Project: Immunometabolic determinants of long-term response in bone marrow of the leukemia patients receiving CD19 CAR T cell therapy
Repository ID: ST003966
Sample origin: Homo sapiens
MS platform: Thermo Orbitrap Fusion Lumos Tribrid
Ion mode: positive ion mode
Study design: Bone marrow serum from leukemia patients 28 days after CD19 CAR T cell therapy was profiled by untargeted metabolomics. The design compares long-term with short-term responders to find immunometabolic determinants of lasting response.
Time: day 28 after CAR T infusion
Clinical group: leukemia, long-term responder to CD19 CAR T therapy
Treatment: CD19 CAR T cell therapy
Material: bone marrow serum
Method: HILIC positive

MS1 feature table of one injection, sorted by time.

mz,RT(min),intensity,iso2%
233.993,2.27,2.6e5,-
98.060,2.28,2.5e5,-
178.289,2.29,8.7e5,-
172.040,2.29,2.4e5,-
319.018,2.29,1.9e5,-
271.026,2.32,9.1e5,-
229.999,2.32,4.8e5,-
282.279,2.32,3.6e5,-
168.983,2.32,2.5e5,-
137.079,2.32,1.8e5,-
290.031,2.33,1.6e6,-
150.058,2.33,1.1e6,-
202.086,2.33,2.5e5,-
261.131,2.33,2.3e5,-
339.345,2.33,1.9e5,-
86.060,2.34,1.6e6,-
160.965,2.35,3.8e5,-
248.009,2.35,2.4e5,-
291.032,2.37,2.7e5,-
217.105,2.38,4.2e5,-
121.072,2.38,3.8e5,-
219.090,2.38,2.0e5,-
211.004,2.39,2.0e5,-
300.217,2.40,2.4e5,-
178.288,2.41,6.6e5,-
146.079,2.41,5.1e5,-
191.143,2.41,2.4e5,-
208.170,2.42,4.4e5,-
246.152,2.44,3.3e5,-
160.087,2.44,3.2e5,-
156.138,2.44,2.7e5,-
276.196,2.44,2.5e5,-
173.133,2.44,2.4e5,-
228.196,2.45,1.4e6,-
338.158,2.46,3.4e5,-
338.342,2.47,6.3e5,-
253.105,2.48,8.1e5,-
311.186,2.48,1.9e5,-
178.288,2.49,8.7e5,-
203.062,2.49,4.2e5,-
540.371,2.49,2.6e5,-
302.150,2.50,2.9e5,-
518.322,2.51,3.6e5,-
102.128,2.52,1.7e6,-
126.111,2.52,2.9e5,-
142.123,2.52,1.9e5,-
506.274,2.52,1.8e5,-
485.257,2.52,1.8e5,-
124.087,2.53,1.8e6,-
172.133,2.53,2.7e5,-
167.056,2.54,3.3e5,-
266.165,2.55,9.5e5,-
675.543,2.55,3.1e5,-
97.076,2.57,8.7e5,-
109.076,2.57,5.2e5,-
286.098,2.57,2.3e5,-
397.963,2.57,1.9e5,-
186.113,2.58,1.7e6,-
107.049,2.58,1.3e6,-
280.137,2.58,6.5e5,-
490.280,2.58,5.5e5,-
133.076,2.58,2.6e5,-
262.144,2.59,7.2e5,64
230.140,2.59,3.9e5,-
326.212,2.59,3.8e5,-
289.257,2.59,3.3e5,-
263.128,2.59,2.3e5,-
170.081,2.59,1.9e5,-
327.215,2.59,1.8e5,-
281.139,2.60,2.4e5,-
114.091,2.62,1.2e6,-
107.049,2.62,1.2e6,-
312.115,2.62,5.1e5,-
280.154,2.62,4.2e5,-
178.123,2.62,1.9e5,-
290.269,2.62,1.8e5,-
165.983,2.62,1.8e5,-
166.097,2.63,4.5e5,-
102.128,2.64,1.8e6,-
241.093,2.64,2.8e5,-
176.090,2.66,2.0e5,-
125.071,2.67,7.7e5,-
280.049,2.67,3.3e5,-
139.050,2.67,2.3e5,-
296.132,2.67,1.8e5,-
161.092,2.68,2.2e5,-
213.113,2.68,2.0e5,-
178.289,2.69,9.1e5,-
792.589,2.71,4.7e5,-
228.232,2.72,3.6e5,-
175.050,2.72,2.4e5,-
107.049,2.73,1.4e6,-
790.573,2.73,1.8e5,-
135.044,2.74,2.3e5,-
245.096,2.75,3.0e5,-
255.159,2.76,8.5e5,-
766.574,2.76,8.2e5,-
97.040,2.77,2.8e5,-
794.605,2.78,1.3e6,-
177.066,2.78,4.0e5,-
